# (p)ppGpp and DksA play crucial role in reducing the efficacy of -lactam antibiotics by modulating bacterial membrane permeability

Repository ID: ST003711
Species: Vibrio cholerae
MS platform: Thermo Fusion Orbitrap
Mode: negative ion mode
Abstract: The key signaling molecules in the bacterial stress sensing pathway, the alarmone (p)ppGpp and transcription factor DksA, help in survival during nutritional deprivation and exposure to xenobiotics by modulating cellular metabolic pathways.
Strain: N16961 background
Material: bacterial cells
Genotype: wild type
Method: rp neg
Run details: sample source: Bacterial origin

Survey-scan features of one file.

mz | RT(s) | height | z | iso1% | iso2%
524.9980 | 599 | 2.7e4 | - | - | -
536.9983 | 599 | 2.5e4 | - | - | -
586.9941 | 599 | 1.8e4 | - | - | -
452.9779 | 599 | 1.8e4 | - | - | -
639.0070 | 599 | 1.6e4 | - | - | -
702.5083 | 599 | 1.5e4 | - | - | -
591.0084 | 600 | 1.9e4 | - | - | -
566.9889 | 600 | 1.8e4 | - | - | -
657.0177 | 600 | 1.6e4 | - | - | -
510.9825 | 600 | 1.6e4 | - | - | -
769.0108 | 600 | 1.2e4 | - | - | -
731.0136 | 600 | 1.2e4 | - | - | -
867.4743 | 600 | 1.1e4 | - | - | -
569.0035 | 602 | 2.7e4 | - | - | -
277.1447 | 602 | 2.2e4 | - | - | -
699.0077 | 602 | 1.6e4 | - | - | -
919.4743 | 604 | 1.8e4 | - | - | -
522.9824 | 604 | 1.4e4 | - | - | -
174.0019 | 604 | 1.4e4 | - | - | -
651.0071 | 604 | 1.2e4 | - | - | -
908.4427 | 604 | 9.8e3 | - | - | -
422.2316 | 606 | 3.3e4 | - | - | -
428.9780 | 606 | 1.8e4 | - | - | -
542.9888 | 606 | 1.7e4 | - | - | -
619.0007 | 606 | 1.6e4 | - | - | -
774.4629 | 606 | 1.4e4 | - | - | -
986.4579 | 606 | 1.3e4 | - | - | -
490.9751 | 606 | 1.0e4 | - | - | -
763.0199 | 606 | 9.7e3 | - | - | -
799.4863 | 607 | 2.6e4 | - | - | -
844.4666 | 607 | 1.8e4 | - | - | -
598.9958 | 607 | 1.6e4 | - | - | -
90.9930 | 607 | 1.6e4 | - | - | -
689.0234 | 607 | 1.3e4 | - | - | -
683.0129 | 607 | 1.3e4 | - | - | -
296.9974 | 607 | 1.2e4 | - | - | -
699.0275 | 607 | 1.0e4 | - | - | -
350.9884 | 607 | 1.0e4 | - | - | -
218.9887 | 607 | 9.9e3 | - | - | -
284.9969 | 607 | 9.7e3 | - | - | -
777.5043 | 609 | 3.3e4 | 1 | 43 | -
91.0142 | 609 | 1.5e4 | - | - | -
711.0068 | 609 | 1.0e4 | - | - | -
688.4929 | 611 | 2.3e4 | - | - | -
744.5564 | 611 | 1.8e4 | - | - | -
707.0139 | 611 | 1.2e4 | - | - | -
624.9915 | 611 | 1.1e4 | - | - | -
760.5221 | 611 | 1.1e4 | - | - | -
394.2965 | 611 | 1.0e4 | - | - | -
190.9937 | 611 | 9.9e3 | - | - | -
656.9969 | 611 | 9.6e3 | - | - | -
131.0348 | 611 | 7.7e3 | - | - | -
676.4928 | 613 | 2.4e4 | 1 | 47 | -
840.4541 | 613 | 2.2e4 | - | - | -
737.0039 | 613 | 1.5e4 | - | - | -
912.4543 | 613 | 1.4e4 | - | - | -
675.0073 | 613 | 1.2e4 | - | - | -
685.5296 | 613 | 1.2e4 | - | - | -
828.4883 | 613 | 1.1e4 | - | - | -
815.5068 | 613 | 1.1e4 | - | - | -
682.9957 | 613 | 8.8e3 | - | - | -
238.9951 | 613 | 7.8e3 | - | - | -
249.1532 | 615 | 2.2e4 | - | - | -
265.0929 | 616 | 3.1e4 | - | - | -
469.1102 | 618 | 3.2e4 | - | - | -
395.1059 | 618 | 2.1e4 | - | - | -
325.1036 | 618 | 1.9e4 | - | - | -
264.0061 | 618 | 1.8e4 | - | - | -
379.1283 | 618 | 1.4e4 | - | - | -
307.1586 | 620 | 3.1e4 | - | - | -
351.2906 | 622 | 2.6e4 | - | - | -
70.1168 | 622 | 1.6e4 | - | - | -
585.2904 | 622 | 1.6e4 | - | - | -
269.2123 | 622 | 7.6e3 | - | - | -
297.2163 | 623 | 2.2e4 | - | - | -
492.2344 | 623 | 2.1e4 | - | - | -
405.2680 | 623 | 8.3e3 | - | - | -
617.2952 | 625 | 2.0e4 | - | - | -
495.0987 | 625 | 1.0e4 | - | - | -
569.1029 | 625 | 9.6e3 | - | - | -
164.8360 | 625 | 6.7e3 | - | - | -
479.0137 | 625 | 5.5e3 | - | - | -
501.1154 | 627 | 2.8e4 | - | - | -
427.1109 | 627 | 1.8e4 | - | - | -
423.0993 | 627 | 1.2e4 | - | - | -
129.9362 | 627 | 7.7e3 | - | - | -
142.9924 | 627 | 5.7e3 | - | - | -
579.0273 | 627 | 5.4e3 | - | - | -
788.4782 | 629 | 1.6e4 | - | - | -
452.9228 | 629 | 1.0e4 | - | - | -
91.0141 | 629 | 1.0e4 | - | - | -
745.5593 | 629 | 8.4e3 | - | - | -
371.2441 | 629 | 7.4e3 | - | - | -
415.0211 | 629 | 7.3e3 | - | - | -
173.9261 | 629 | 7.2e3 | - | - | -
525.0172 | 629 | 6.6e3 | - | - | -
396.9910 | 629 | 6.5e3 | - | - | -
356.9991 | 629 | 6.3e3 | - | - | -
288.9368 | 629 | 5.5e3 | - | - | -
143.0712 | 629 | 4.8e3 | - | - | -
455.2416 | 631 | 3.2e4 | - | - | -
483.2730 | 631 | 3.0e4 | 1 | 23 | -
619.4342 | 631 | 1.8e4 | 1 | 44 | -
294.9538 | 631 | 1.8e4 | - | - | -
194.9243 | 631 | 8.5e3 | - | - | -
337.0092 | 631 | 7.3e3 | - | - | -
144.0665 | 631 | 7.2e3 | - | - | -
645.0180 | 631 | 6.9e3 | - | - | -
290.9877 | 631 | 6.2e3 | - | - | -
426.9823 | 631 | 6.1e3 | - | - | -
231.0061 | 631 | 5.9e3 | - | - | -
337.2057 | 631 | 5.6e3 | - | - | -
636.9904 | 631 | 5.4e3 | - | - | -
178.9936 | 631 | 5.4e3 | - | - | -
688.4933 | 632 | 2.9e4 | - | - | -
508.2212 | 632 | 2.8e4 | - | - | -
313.2384 | 632 | 2.7e4 | - | - | -
654.2253 | 632 | 2.4e4 | - | - | -
376.9855 | 632 | 1.4e4 | - | - | -
535.2402 | 632 | 1.3e4 | - | - | -
511.6286 | 632 | 1.3e4 | - | - | -
321.1530 | 632 | 1.1e4 | - | - | -
295.2281 | 632 | 1.1e4 | - | - | -
145.0869 | 632 | 7.9e3 | - | - | -
633.0360 | 632 | 7.2e3 | - | - | -
513.0179 | 632 | 7.0e3 | - | - | -
224.9992 | 632 | 6.9e3 | - | - | -
482.9890 | 632 | 6.7e3 | - | - | -
681.0168 | 632 | 6.6e3 | - | - | -
813.4901 | 632 | 6.5e3 | - | - | -
227.0113 | 632 | 6.4e3 | - | - | -
378.9185 | 634 | 1.7e4 | - | - | -
336.9934 | 634 | 1.2e4 | - | - | -
218.9887 | 634 | 9.5e3 | - | - | -
501.0357 | 634 | 8.8e3 | - | - | -
722.5070 | 634 | 8.1e3 | - | - | -
158.0821 | 634 | 8.1e3 | - | - | -
197.9632 | 634 | 7.6e3 | - | - | -
253.0106 | 634 | 6.8e3 | - | - | -
543.0081 | 634 | 6.6e3 | - | - | -
437.0036 | 634 | 6.3e3 | - | - | -
481.0117 | 634 | 6.2e3 | - | - | -
853.5017 | 634 | 6.0e3 | - | - | -
461.0045 | 634 | 5.3e3 | - | - | -
445.1491 | 636 | 2.9e4 | - | - | -
395.2805 | 636 | 2.6e4 | - | - | -
442.1666 | 636 | 2.0e4 | - | - | -
238.9318 | 636 | 1.8e4 | - | - | -
377.2731 | 636 | 1.8e4 | - | - | -
384.9354 | 636 | 1.7e4 | - | - | -
633.4504 | 636 | 1.4e4 | 1 | 45 | -
733.5029 | 636 | 1.0e4 | - | - | -
680.9979 | 636 | 9.1e3 | - | - | -
121.9439 | 636 | 8.4e3 | - | - | -
265.9508 | 636 | 7.4e3 | - | - | -
583.0388 | 636 | 7.2e3 | - | - | -
178.9489 | 636 | 6.4e3 | - | - | -
207.0050 | 636 | 6.0e3 | - | - | -
317.0028 | 636 | 5.7e3 | - | - | -
735.4819 | 638 | 1.8e4 | 1 | 51 | -
293.1759 | 638 | 1.7e4 | - | - | -
689.4966 | 638 | 1.3e4 | - | - | -
602.4541 | 638 | 1.2e4 | - | - | -
315.0073 | 638 | 8.4e3 | - | - | -
730.5033 | 638 | 7.0e3 | - | - | -
137.0355 | 638 | 6.9e3 | - | - | -
246.9812 | 638 | 6.9e3 | - | - | -
164.8360 | 638 | 5.2e3 | - | - | -
648.4612 | 639 | 1.7e4 | - | - | -
451.0018 | 639 | 7.4e3 | - | - | -
170.8332 | 639 | 7.2e3 | - | - | -
287.0125 | 639 | 5.9e3 | - | - | -
311.2263 | 641 | 1.5e4 | - | - | -
437.1148 | 641 | 1.1e4 | - | - | -
505.1021 | 641 | 5.7e3 | - | - | -
645.3267 | 643 | 3.0e4 | 1 | 42 | -
515.1310 | 643 | 2.7e4 | - | - | -
183.0115 | 643 | 2.3e4 | - | - | -
623.3447 | 643 | 1.8e4 | - | - | -
77.9175 | 643 | 1.2e4 | - | - | -
425.1490 | 643 | 1.2e4 | - | - | -
509.1143 | 643 | 1.0e4 | - | - | -
421.1880 | 645 | 3.2e4 | - | - | -
311.1047 | 645 | 3.0e4 | - | - | -
441.1268 | 645 | 2.3e4 | - | - | -
407.2205 | 645 | 9.3e3 | - | - | -
431.5582 | 645 | 6.8e3 | - | - | -
459.0994 | 645 | 5.7e3 | - | - | -
143.0712 | 645 | 5.4e3 | - | - | -
309.7181 | 647 | 1.4e4 | - | - | -
312.6297 | 647 | 1.2e4 | - | - | -
299.1606 | 647 | 9.1e3 | - | - | -
417.0168 | 647 | 7.8e3 | - | - | -
537.3201 | 648 | 1.1e4 | - | - | -
321.2101 | 648 | 8.5e3 | - | - | -
327.1639 | 648 | 4.9e3 | - | - | -
299.2595 | 650 | 3.0e4 | - | - | -
91.0141 | 650 | 1.3e4 | - | - | -
218.9884 | 650 | 9.2e3 | - | - | -
72.9929 | 650 | 6.9e3 | - | - | -
597.0179 | 650 | 5.8e3 | - | - | -
165.0192 | 650 | 5.7e3 | - | - | -
465.2140 | 652 | 1.9e4 | - | - | -
890.4396 | 652 | 1.2e4 | - | - | -
341.2697 | 652 | 1.2e4 | - | - | -
283.0014 | 652 | 1.1e4 | - | - | -
816.4349 | 652 | 1.0e4 | - | - | -
303.0074 | 652 | 9.2e3 | - | - | -
465.0178 | 652 | 8.6e3 | - | - | -
90.9954 | 652 | 7.6e3 | - | - | -
581.5266 | 652 | 7.3e3 | - | - | -
540.9917 | 652 | 6.7e3 | - | - | -
511.0015 | 652 | 6.3e3 | - | - | -
174.9987 | 652 | 5.9e3 | - | - | -
812.4234 | 652 | 5.8e3 | - | - | -
549.2448 | 654 | 2.0e4 | - | - | -
744.4360 | 654 | 1.9e4 | 1 | 66 | -
386.9901 | 654 | 9.9e3 | - | - | -
367.0199 | 654 | 9.4e3 | - | - | -
583.0387 | 654 | 9.1e3 | - | - | -
771.4556 | 654 | 8.9e3 | - | - | -
361.0100 | 654 | 8.5e3 | - | - | -
972.6376 | 654 | 7.6e3 | - | - | -
531.0263 | 654 | 7.0e3 | - | - | -
227.0113 | 654 | 6.8e3 | - | - | -
464.9979 | 654 | 6.7e3 | - | - | -
579.0273 | 654 | 6.6e3 | - | - | -
669.0169 | 654 | 6.6e3 | - | - | -
565.0479 | 654 | 6.4e3 | - | - | -
645.0184 | 654 | 5.4e3 | - | - | -
463.0018 | 654 | 5.2e3 | - | - | -
464.2784 | 655 | 2.6e4 | - | - | -
675.5682 | 655 | 2.4e4 | 1 | 50 | -
749.4724 | 655 | 2.0e4 | 1 | 47 | -
337.0294 | 655 | 1.5e4 | - | - | -
437.0230 | 655 | 1.4e4 | - | - | -
606.4143 | 655 | 1.1e4 | - | - | -
549.0171 | 655 | 9.7e3 | - | - | -
615.0078 | 655 | 7.8e3 | - | - | -
723.4575 | 655 | 7.2e3 | - | - | -
401.0419 | 655 | 7.1e3 | - | - | -
481.0125 | 655 | 6.8e3 | - | - | -
683.0327 | 655 | 6.7e3 | - | - | -
457.0098 | 655 | 6.6e3 | - | - | -
786.4028 | 655 | 6.6e3 | - | - | -
497.0048 | 655 | 6.2e3 | - | - | -
207.1027 | 655 | 6.0e3 | - | - | -
513.0180 | 655 | 5.7e3 | - | - | -
454.9941 | 655 | 5.7e3 | - | - | -
481.0295 | 655 | 5.2e3 | - | - | -
309.2438 | 657 | 2.3e4 | - | - | -
810.5272 | 657 | 2.1e4 | 1 | 60 | -
305.0232 | 657 | 1.6e4 | - | - | -
113.0242 | 657 | 1.0e4 | - | - | -
182.9886 | 657 | 9.0e3 | - | - | -
394.9950 | 657 | 7.8e3 | - | - | -
269.0057 | 657 | 7.2e3 | - | - | -
371.0148 | 657 | 7.1e3 | - | - | -
565.0112 | 657 | 7.1e3 | - | - | -
152.9968 | 657 | 6.8e3 | - | - | -
437.0035 | 657 | 5.4e3 | - | - | -
290.9876 | 657 | 5.3e3 | - | - | -
389.2100 | 657 | 5.0e3 | - | - | -
470.9889 | 657 | 4.6e3 | - | - | -
796.4363 | 659 | 1.9e4 | 1 | 46 | -
676.4565 | 659 | 1.6e4 | - | - | -
338.1883 | 659 | 1.3e4 | - | - | -
131.0712 | 659 | 8.0e3 | - | - | -
117.0555 | 659 | 7.9e3 | - | - | -
267.0063 | 659 | 6.6e3 | - | - | -
231.0060 | 659 | 6.4e3 | - | - | -
378.1569 | 661 | 2.8e4 | - | - | -
429.1540 | 661 | 2.1e4 | - | - | -
218.9885 | 661 | 1.0e4 | - | - | -
306.9988 | 661 | 8.3e3 | - | - | -
449.0057 | 661 | 6.6e3 | - | - | -
321.2206 | 662 | 1.8e4 | - | - | -
145.0505 | 662 | 1.1e4 | - | - | -
127.0147 | 662 | 6.1e3 | - | - | -
800.4525 | 664 | 2.4e4 | 1 | 33 | -
369.3009 | 664 | 2.1e4 | - | - | -
326.7508 | 664 | 1.7e4 | - | - | -
573.3318 | 664 | 1.5e4 | - | - | -
986.6529 | 664 | 9.5e3 | 1 | 53 | -
756.5549 | 664 | 7.9e3 | - | - | -
323.6348 | 666 | 1.0e4 | - | - | -
253.0106 | 666 | 7.3e3 | - | - | -
739.4532 | 666 | 5.1e3 | - | - | -
383.1429 | 668 | 2.8e4 | - | - | -
410.1621 | 668 | 2.8e4 | - | - | -
673.3580 | 668 | 1.5e4 | 1 | 36 | -
505.3324 | 668 | 1.3e4 | - | - | -
439.1646 | 668 | 1.3e4 | - | - | -
355.2858 | 668 | 8.8e3 | - | - | -
651.3762 | 668 | 8.4e3 | - | - | -
81.4215 | 668 | 7.0e3 | - | - | -
341.1794 | 668 | 6.1e3 | - | - | -
316.9868 | 668 | 5.9e3 | - | - | -
455.1422 | 669 | 2.0e4 | - | - | -
328.1921 | 669 | 1.8e4 | - | - | -
529.1465 | 669 | 1.6e4 | - | - | -
385.1400 | 669 | 1.4e4 | - | - | -
255.0263 | 669 | 1.2e4 | - | - | -
673.4716 | 669 | 1.0e4 | - | - | -
326.7453 | 669 | 9.4e3 | - | - | -
410.2356 | 669 | 6.6e3 | - | - | -
301.0119 | 669 | 6.2e3 | - | - | -
138.0195 | 669 | 4.6e3 | - | - | -
319.0388 | 671 | 6.5e3 | - | - | -
339.0084 | 671 | 6.5e3 | - | - | -
307.0028 | 671 | 5.3e3 | - | - | -
255.0062 | 671 | 5.2e3 | - | - | -
218.9884 | 673 | 1.2e4 | - | - | -
354.9835 | 673 | 9.8e3 | - | - | -
547.0016 | 673 | 6.0e3 | - | - | -
547.0210 | 673 | 5.9e3 | - | - | -
775.5473 | 675 | 1.2e4 | - | - | -
335.0137 | 675 | 1.1e4 | - | - | -
271.0012 | 675 | 1.0e4 | - | - | -
451.0386 | 675 | 9.2e3 | - | - | -
233.0044 | 675 | 8.7e3 | - | - | -
333.0182 | 675 | 8.3e3 | - | - | -
447.0075 | 675 | 8.0e3 | - | - | -
499.0200 | 675 | 7.8e3 | - | - | -
651.0261 | 675 | 7.7e3 | - | - | -
759.4431 | 675 | 7.6e3 | - | - | -
567.0074 | 675 | 7.4e3 | - | - | -
349.2417 | 677 | 3.3e4 | 1 | 19 | -
223.0200 | 677 | 1.9e4 | - | - | -
228.9906 | 677 | 1.4e4 | - | - | -
368.9995 | 677 | 1.3e4 | - | - | -
435.2105 | 677 | 1.2e4 | - | - | -
232.9319 | 677 | 1.2e4 | - | - | -
247.0009 | 677 | 1.1e4 | - | - | -
338.9885 | 677 | 1.1e4 | - | - | -
296.9976 | 677 | 9.6e3 | - | - | -
91.0129 | 677 | 8.4e3 | - | - | -
224.9957 | 677 | 8.3e3 | - | - | -
397.0105 | 677 | 8.2e3 | - | - | -
497.0237 | 677 | 7.8e3 | - | - | -
224.9992 | 677 | 7.8e3 | - | - | -
230.9862 | 677 | 7.5e3 | - | - | -
463.0019 | 677 | 6.6e3 | - | - | -
415.0013 | 677 | 6.4e3 | - | - | -
529.0110 | 677 | 6.4e3 | - | - | -
420.9919 | 677 | 6.3e3 | - | - | -
205.0293 | 677 | 6.2e3 | - | - | -
360.9908 | 677 | 6.1e3 | - | - | -
850.4830 | 678 | 2.0e4 | 1 | 47 | -
796.5113 | 678 | 1.7e4 | 1 | 39 | -
387.0262 | 678 | 1.6e4 | - | - | -
245.0017 | 678 | 1.4e4 | - | - | -
744.4357 | 678 | 1.1e4 | - | - | -
772.4669 | 678 | 9.9e3 | - | - | -
597.0180 | 678 | 8.6e3 | - | - | -
515.0145 | 678 | 8.2e3 | - | - | -
145.0869 | 678 | 8.0e3 | - | - | -
389.0052 | 678 | 7.8e3 | - | - | -
289.0082 | 678 | 7.7e3 | - | - | -
173.0030 | 678 | 7.6e3 | - | - | -
344.9791 | 678 | 7.6e3 | - | - | -
103.0035 | 678 | 7.5e3 | - | - | -
208.9843 | 678 | 7.2e3 | - | - | -
503.0146 | 678 | 7.1e3 | - | - | -
816.5096 | 678 | 7.0e3 | - | - | -
257.0055 | 678 | 6.8e3 | - | - | -
561.0170 | 678 | 6.8e3 | - | - | -
613.0292 | 678 | 6.6e3 | - | - | -
533.0417 | 678 | 6.5e3 | - | - | -
202.9937 | 678 | 6.5e3 | - | - | -
207.0050 | 678 | 6.4e3 | - | - | -
143.0712 | 678 | 6.1e3 | - | - | -
665.4404 | 680 | 3.2e4 | 1 | 39 | -
391.0011 | 680 | 2.8e4 | - | - | -
307.1950 | 680 | 2.5e4 | - | - | -
187.9418 | 680 | 2.3e4 | - | - | -
455.0133 | 680 | 1.7e4 | - | - | -
159.0074 | 680 | 1.4e4 | - | - | -
681.4959 | 680 | 1.2e4 | - | - | -
385.0104 | 680 | 1.2e4 | - | - | -
433.0116 | 680 | 1.0e4 | - | - | -
419.0325 | 680 | 9.6e3 | - | - | -
236.9993 | 680 | 9.2e3 | - | - | -
127.0011 | 680 | 8.6e3 | - | - | -
210.9999 | 680 | 8.5e3 | - | - | -
318.9825 | 680 | 8.2e3 | - | - | -
643.4345 | 680 | 7.9e3 | - | - | -
426.9824 | 680 | 7.9e3 | - | - | -
633.0353 | 680 | 7.9e3 | - | - | -
531.0087 | 680 | 7.9e3 | - | - | -
655.0013 | 680 | 7.3e3 | - | - | -
174.9987 | 680 | 6.9e3 | - | - | -
388.9854 | 680 | 6.5e3 | - | - | -
159.0661 | 680 | 6.3e3 | - | - | -
242.9863 | 680 | 6.1e3 | - | - | -
469.0104 | 680 | 6.0e3 | - | - | -
479.0139 | 680 | 5.9e3 | - | - | -
392.9975 | 680 | 5.5e3 | - | - | -
529.0306 | 680 | 5.4e3 | - | - | -
403.0011 | 682 | 1.3e4 | - | - | -
